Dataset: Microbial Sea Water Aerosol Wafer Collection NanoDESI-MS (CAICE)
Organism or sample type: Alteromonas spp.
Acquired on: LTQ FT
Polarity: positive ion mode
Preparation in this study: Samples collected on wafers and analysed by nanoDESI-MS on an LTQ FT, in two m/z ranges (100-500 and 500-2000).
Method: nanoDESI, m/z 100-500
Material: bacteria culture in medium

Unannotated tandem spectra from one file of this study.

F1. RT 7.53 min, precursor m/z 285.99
质荷比       相对强度
268.24    632
267.13    269
253.08    145
241.10    236
240.27    534
239.12    104
227.05    239
225.05    294
222.82    102
217.04    338
211.07    199
202.91    281
197.05    302
181.03    345
165.00    509
134.87    1000
124.91    172
110.92    312

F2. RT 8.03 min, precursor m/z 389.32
质荷比       相对强度
372.25    122
371.22    652
370.23    69
345.23    206
344.14    32
343.14    81
332.22    114
331.13    1000
329.15    145
301.10    51
289.18    55
273.19    64
261.14    33
122.00    55

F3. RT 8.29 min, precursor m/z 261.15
质荷比       相对强度
244.23    46
243.11    361
242.05    54
239.23    49
229.09    87
217.10    208
205.05    47
203.04    1000
201.05    111
176.08    89
173.00    104
150.00    81
123.00    80

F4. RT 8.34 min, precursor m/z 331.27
质荷比       相对强度
314.27    107
313.16    455
287.14    72
285.15    153
274.23    59
273.14    1000
271.14    151
269.32    56
263.04    59
240.30    812
203.09    226
193.05    151

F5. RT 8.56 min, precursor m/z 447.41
质荷比       相对强度
430.31    128
429.27    548
428.35    122
403.31    110
402.32    80
401.31    109
390.30    168
389.23    1000
388.35    88
387.26    211
373.23    50
371.32    67
359.27    95
347.28    73
334.18    35
333.23    53
331.25    96
313.18    36

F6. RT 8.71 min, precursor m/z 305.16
质荷比       相对强度
288.18    99
287.12    585
286.18    165
277.28    89
273.13    46
261.16    267
260.00    80
259.19    86
247.14    634
245.10    217
217.03    240
213.27    90
212.27    1000
205.13    44
203.13    49
191.08    95
90.95     48

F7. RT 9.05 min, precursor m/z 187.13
质荷比       相对强度
169.04    295
168.04    54
154.97    156
143.04    47
104.90    1000
98.89     508
73.99     230

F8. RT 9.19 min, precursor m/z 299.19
质荷比       相对强度
281.11    190
280.14    66
272.05    62
270.97    1000
267.10    34
263.18    30
255.05    50
253.08    71
243.13    137
240.18    42
225.04    217
212.05    48
211.02    699
186.18    156
158.15    112
134.92    114

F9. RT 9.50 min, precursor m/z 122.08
质荷比       相对强度
104.95    329
103.96    1000
93.00     223
81.00     46

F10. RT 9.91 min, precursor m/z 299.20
质荷比       相对强度
281.13    162
280.12    73
272.06    95
271.01    1000
263.16    64
255.15    50
253.10    68
243.08    136
241.09    33
240.13    49
239.14    49
225.05    171
217.05    44
212.07    62
211.02    708
186.18    168
158.08    105
134.96    166

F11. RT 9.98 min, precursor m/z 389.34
质荷比       相对强度
372.24    183
371.17    577
370.23    102
361.35    73
345.21    327
344.19    63
343.23    41
332.18    177
331.20    1000
329.14    244
315.23    43
301.14    48
296.23    41
289.14    37
273.19    132
251.14    62

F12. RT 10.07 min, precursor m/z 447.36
质荷比       相对强度
430.23    141
429.31    503
428.34    132
403.23    148
402.31    134
401.26    122
390.30    256
389.25    1000
388.27    92
387.24    339
379.24    68
371.27    126
359.25    146
347.28    48
333.23    33
331.14    76
317.22    32
277.14    31

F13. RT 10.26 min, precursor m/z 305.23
质荷比       相对强度
288.22    132
287.13    705
286.18    150
273.10    111
261.18    312
260.13    160
259.17    104
247.14    562
246.23    51
245.11    201
217.05    175
213.23    58
212.25    1000
205.13    54

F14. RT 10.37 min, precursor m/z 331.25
质荷比       相对强度
314.22    112
313.13    609
312.22    117
295.13    41
287.17    157
285.10    125
274.13    106
273.20    676
272.10    60
271.16    141
269.23    92
262.94    100
249.00    58
240.17    1000
231.09    68
203.11    172
193.07    146

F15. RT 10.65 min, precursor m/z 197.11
质荷比       相对强度
179.03    120
169.06    36
165.01    137
161.28    121
160.64    1000
151.96    140
139.00    40
124.94    34
122.94    114
68.93     46

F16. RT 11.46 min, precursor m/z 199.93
质荷比       相对强度
182.04    56
181.02    256
166.92    1000
153.01    44
138.96    155
130.90    158
124.92    60
111.02    131

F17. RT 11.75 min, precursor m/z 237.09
质荷比       相对强度
219.03    513
218.13    126
205.04    122
202.96    49
195.09    87
193.02    179
191.04    98
179.03    615
176.93    1000
169.05    119
158.95    135
151.04    43
142.95    112
136.91    83
124.91    69
122.97    350
110.91    81
108.99    84

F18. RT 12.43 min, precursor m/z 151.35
质荷比       相对强度
146.74    749
139.36    107
138.82    86
137.88    476
133.99    88
133.05    887
125.91    92
124.06    296
123.04    57
92.96     52
90.95     48
88.94     1000

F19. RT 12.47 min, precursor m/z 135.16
质荷比       相对强度
123.17    79
117.90    53
116.89    544
116.03    334
89.00     93
87.05     38
86.01     1000

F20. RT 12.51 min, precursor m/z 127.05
质荷比       相对强度
114.67    136
108.97    1000
107.96    57
98.95     79
94.95     97
84.95     182
80.95     115
56.91     41

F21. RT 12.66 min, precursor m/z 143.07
质荷比       相对强度
131.23    129
130.35    339
125.01    477
124.05    187
110.85    1000
109.91    39
96.95     155
96.00     41
88.05     104
82.94     307
59.95     89

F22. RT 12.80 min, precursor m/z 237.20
质荷比       相对强度
220.13    111
219.09    493
218.13    136
205.03    175
201.10    115
195.08    88
193.03    153
190.96    116
179.07    757
177.07    1000
169.04    120
162.99    79
151.05    49
136.95    112
124.91    63
122.96    461
108.95    100
100.96    43

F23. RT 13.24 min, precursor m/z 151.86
质荷比       相对强度
146.75    388
139.31    83
138.00    320
134.95    36
134.03    95
132.92    1000
125.73    60
124.05    42
123.05    49
109.00    66
107.04    46
92.96     115
88.98     439

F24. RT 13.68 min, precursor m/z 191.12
质荷比       相对强度
178.91    37
173.98    353
173.04    514
172.00    130
170.46    128
155.70    1000
154.64    39
146.97    243
145.97    306
133.00    277
107.90    804
62.87     88

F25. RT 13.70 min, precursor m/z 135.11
质荷比       相对强度
123.16    76
117.96    67
116.89    469
115.97    225
106.04    35
94.99     58
88.95     97
85.96     1000

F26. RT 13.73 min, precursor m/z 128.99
质荷比       相对强度
125.81    710
123.22    1000
116.90    658
114.46    478
112.04    406
110.98    315
109.97    116
100.96    50
85.96     50
82.96     139
74.01     155
68.99     87

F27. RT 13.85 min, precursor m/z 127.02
质荷比       相对强度
114.90    61
114.28    51
108.99    1000
98.96     75
94.96     105
84.95     188
80.95     112

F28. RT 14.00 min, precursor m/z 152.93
质荷比       相对强度
147.40    85
146.74    1000
138.50    75
137.98    404
135.03    483
134.04    391
125.86    56
125.00    88
120.94    812
111.00    276
94.95     60
93.01     112
89.96     55
88.95     934
68.90     416

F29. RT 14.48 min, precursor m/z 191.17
质荷比       相对强度
179.09    259
173.96    202
173.27    40
170.77    104
158.23    104
155.61    1000
146.95    325
146.04    109
132.82    319
107.91    588
105.00    40
102.90    141

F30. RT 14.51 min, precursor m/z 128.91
质荷比       相对强度
125.75    655
123.31    1000
117.49    38
116.94    852
114.43    396
112.00    212
110.94    230
109.95    116
107.95    39
100.96    36
89.00     63
83.00     70
68.91     67

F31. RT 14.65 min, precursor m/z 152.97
质荷比       相对强度
147.49    152
146.73    1000
140.86    42
138.61    117
138.01    388
135.00    533
134.06    486
125.86    49
124.97    121
120.92    825
110.98    317
109.04    40
95.00     84
92.98     217
89.99     71
88.90     959
68.95     427

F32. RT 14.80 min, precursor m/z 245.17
质荷比       相对强度
228.04    458
227.03    624
223.09    48
217.06    338
213.05    253
202.22    101
201.09    318
186.87    92
182.96    234
175.91    187
163.00    174
140.92    163
134.96    297
122.95    87
110.88    1000
94.87     247

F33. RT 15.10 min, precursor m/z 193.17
质荷比       相对强度
176.14    52
175.09    293
160.95    127
157.35    136
156.68    774
149.01    97
148.00    114
134.96    1000
132.97    198
118.95    69
107.91    31

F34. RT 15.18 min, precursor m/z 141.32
质荷比       相对强度
129.97    87
129.34    1000
128.82    153
123.96    32
122.91    945
108.94    91
98.97     44
96.99     78
95.97     57
95.00     284
84.95     42
68.92     94

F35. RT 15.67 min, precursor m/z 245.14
质荷比       相对强度
228.08    287
227.09    740
226.23    108
216.98    318
213.02    506
212.14    80
201.13    214
186.90    146
182.69    277
177.00    167
167.00    325
164.04    72
162.94    281
160.91    110
140.92    270
110.90    1000
107.87    88
94.91     274

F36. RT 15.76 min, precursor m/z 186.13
质荷比       相对强度
169.05    336
168.05    55
167.04    456
152.95    1000
139.00    89
124.96    56
104.96    78
98.87     191
74.00     208

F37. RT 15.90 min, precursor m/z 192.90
质荷比       相对强度
174.98    171
174.00    77
157.43    62
156.70    1000
147.90    207
134.94    393
132.96    95
118.94    90
114.06    87

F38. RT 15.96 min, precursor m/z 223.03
质荷比       相对强度
205.06    126
204.10    112
190.93    237
176.91    1000
165.02    47
163.03    47

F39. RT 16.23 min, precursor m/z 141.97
质荷比       相对强度
130.46    111
129.94    192
129.34    1000
123.99    105
122.98    554
109.97    33
108.93    52
96.92     55
94.98     186
84.96     33
68.95     51

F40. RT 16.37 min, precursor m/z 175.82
质荷比       相对强度
158.02    599
156.94    1000
146.99    42
131.00    48
130.03    182
115.96    269
59.92     393

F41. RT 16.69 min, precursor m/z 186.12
质荷比       相对强度
169.02    322
168.00    70
167.05    340
152.98    1000
127.04    44
124.95    44
104.95    58
98.87     137
74.03     158
68.96     56

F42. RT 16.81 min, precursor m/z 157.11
质荷比       相对强度
140.09    71
139.03    130
138.05    37
128.03    42
124.98    772
124.00    62
111.95    259
110.99    92
109.89    1000
78.87     49
74.04     44

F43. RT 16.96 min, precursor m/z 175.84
质荷比       相对强度
158.03    642
157.09    1000
146.96    61
133.00    40
130.95    61
130.00    193
116.02    362
59.91     462

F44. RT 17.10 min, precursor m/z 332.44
质荷比       相对强度
315.16    255
314.18    94
313.11    227
305.27    50
289.18    126
287.14    315
277.14    36
275.16    382
274.14    77
273.08    675
271.13    112
245.10    58
241.18    49
240.19    1000
231.09    52
203.10    115
193.05    120

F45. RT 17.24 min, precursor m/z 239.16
质荷比       相对强度
222.05    123
221.05    1000
220.09    95
207.07    367
193.02    462
182.04    144
181.01    438
180.00    84
179.00    275
165.00    124
158.05    164
152.95    53
151.01    80
138.96    56
133.04    131
125.00    97
122.96    272
110.92    308

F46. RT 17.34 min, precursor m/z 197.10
质荷比       相对强度
179.05    292
178.13    33
164.90    434
161.98    36
161.39    166
160.76    1000
152.80    85
152.02    106
139.02    95
137.00    37
124.91    81
122.99    366
110.95    46
82.91     77
68.91     104

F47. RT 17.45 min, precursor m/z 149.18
质荷比       相对强度
137.18    1000
132.02    41
128.47    100
119.93    233

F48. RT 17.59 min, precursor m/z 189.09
质荷比       相对强度
170.97    575
161.09    37
152.82    1000
143.96    82
142.95    74
123.91    122

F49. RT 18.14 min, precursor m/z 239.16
质荷比       相对强度
221.00    1000
220.05    103
207.12    385
195.00    72
193.06    301
182.02    167
181.05    421
179.99    69
179.05    318
176.96    45
165.05    47
152.96    104
151.01    82
138.91    65
133.00    205
124.96    106
122.99    266
110.93    301

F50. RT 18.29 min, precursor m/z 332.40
质荷比       相对强度
315.15    493
314.23    182
313.22    262
301.13    129
289.10    128
287.15    523
275.15    427
274.14    76
273.16    729
271.09    110
259.10    78
249.18    92
241.23    109
240.29    1000
231.09    73
203.09    184
193.09    164
99.95     44

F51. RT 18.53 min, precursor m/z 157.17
质荷比       相对强度
140.09    79
138.99    164
138.00    33
127.96    42
124.83    933
123.96    42
111.92    305
110.99    103
109.98    1000
78.98     91
74.00     47

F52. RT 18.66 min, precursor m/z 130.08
质荷比       相对强度
111.96    191
84.00     55
73.98     1000
56.91     117

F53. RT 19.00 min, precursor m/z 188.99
质荷比       相对强度
171.01    954
152.98    1000
144.96    90
144.01    175
142.99    175
123.96    105
72.00     40

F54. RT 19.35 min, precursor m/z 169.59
质荷比       相对强度
152.04    134
150.91    1000
141.05    77
136.97    150
124.08    30
123.03    727
108.96    266
99.01     87
94.96     142
80.92     31
68.95     68
